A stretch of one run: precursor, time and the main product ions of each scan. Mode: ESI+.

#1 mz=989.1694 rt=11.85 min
226.952 4
265.961 3
283.267 4
989.167 100

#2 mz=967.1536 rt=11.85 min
226.946 2
311.299 1
799.187 1
965.131 1
967.153 100

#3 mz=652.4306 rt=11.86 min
158.959 2
216.918 4
226.951 4
264.268 2
265.965 2
337.106 2
338.104 2
642.597 2
645.567 1
652.430 100

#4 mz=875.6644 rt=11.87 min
158.962 1
226.950 1
783.525 1
784.518 1
875.663 100

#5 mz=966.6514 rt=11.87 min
158.962 1
226.948 2
283.264 3
311.293 3
964.175 2
966.652 100

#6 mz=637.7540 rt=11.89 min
90.974 3
129.987 5
132.985 3
135.001 4
158.961 9
226.950 16
243.939 4
265.963 4
283.263 5
311.297 6
635.150 4
637.752 100

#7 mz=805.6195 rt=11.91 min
129.985 4
158.960 9
200.950 4
226.949 11
270.973 5
783.546 39
783.873 56
784.208 43
784.539 24
784.865 8
785.174 7
802.216 6
802.556 10
802.887 14
803.212 6
803.885 5
805.618 100

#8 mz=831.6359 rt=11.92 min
158.961 1
226.950 1
783.867 1
784.211 1
831.636 100

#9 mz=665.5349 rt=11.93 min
90.973 2
129.987 1
158.963 2
200.951 1
226.949 3
311.291 1
312.296 2
663.418 1
663.472 1
665.535 100

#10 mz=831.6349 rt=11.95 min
226.947 1
831.636 100

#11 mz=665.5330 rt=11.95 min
135.000 3
158.961 5
216.922 5
226.948 6
265.963 5
648.405 3
665.533 100

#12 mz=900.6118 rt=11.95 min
158.963 1
216.918 1
226.953 2
283.259 1
294.932 1
311.297 1
783.877 1
898.133 1
900.611 100

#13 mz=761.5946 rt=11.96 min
129.985 1
158.962 1
216.920 2
226.950 3
706.156 1
706.487 2
706.818 1
740.480 1
761.592 100

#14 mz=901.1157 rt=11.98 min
226.950 1
283.260 1
311.292 1
362.921 1
799.190 1
901.113 100

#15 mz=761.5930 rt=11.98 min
216.919 3
226.950 3
352.893 1
706.148 2
706.489 1
706.812 2
707.161 1
761.592 100

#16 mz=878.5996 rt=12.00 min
158.962 1
216.920 1
218.915 1
226.949 1
265.957 1
283.268 1
311.293 3
312.296 1
477.949 2
875.653 1
876.642 1
878.598 100

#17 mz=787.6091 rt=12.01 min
216.919 1
226.948 2
783.474 1
783.538 4
783.875 50
784.028 1
784.209 55
784.542 24
784.662 1
784.875 12
785.206 4
785.537 2
787.607 100

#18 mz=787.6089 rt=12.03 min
226.948 1
783.543 2
783.874 21
784.208 19
784.541 11
784.874 4
785.210 1
785.543 1
787.608 100

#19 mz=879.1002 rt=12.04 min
158.962 2
200.950 1
216.921 2
218.920 2
226.950 3
252.876 1
283.264 2
311.292 2
312.300 1
799.511 1
876.606 1
879.099 100

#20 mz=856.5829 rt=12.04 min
158.959 1
218.916 1
226.951 2
252.870 1
283.262 2
311.291 1
362.929 1
420.880 2
496.324 2
799.174 1
813.855 1
856.583 100

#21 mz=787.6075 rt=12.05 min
226.951 1
783.535 1
783.873 10
784.208 9
784.542 6
784.876 2
785.211 1
787.609 100

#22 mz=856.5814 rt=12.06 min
90.977 2
135.001 1
158.960 3
216.922 2
226.948 3
227.952 1
854.604 2
856.583 100

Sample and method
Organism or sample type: Homo sapiens
Acquired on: maXis
Study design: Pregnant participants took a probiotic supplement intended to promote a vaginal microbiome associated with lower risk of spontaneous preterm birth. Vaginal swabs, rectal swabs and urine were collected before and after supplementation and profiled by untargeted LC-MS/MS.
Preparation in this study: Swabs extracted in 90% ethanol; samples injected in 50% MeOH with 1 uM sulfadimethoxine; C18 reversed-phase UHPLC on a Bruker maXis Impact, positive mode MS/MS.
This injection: method: C18 RP-UHPLC, positive, Bruker maXis Impact; clinical group: pregnant; material: vaginal swab; treatment: after probiotic supplement
Title: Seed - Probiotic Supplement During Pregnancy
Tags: vaginal swabs, rectal swabs, urine, probiotic, pregnant
MassIVE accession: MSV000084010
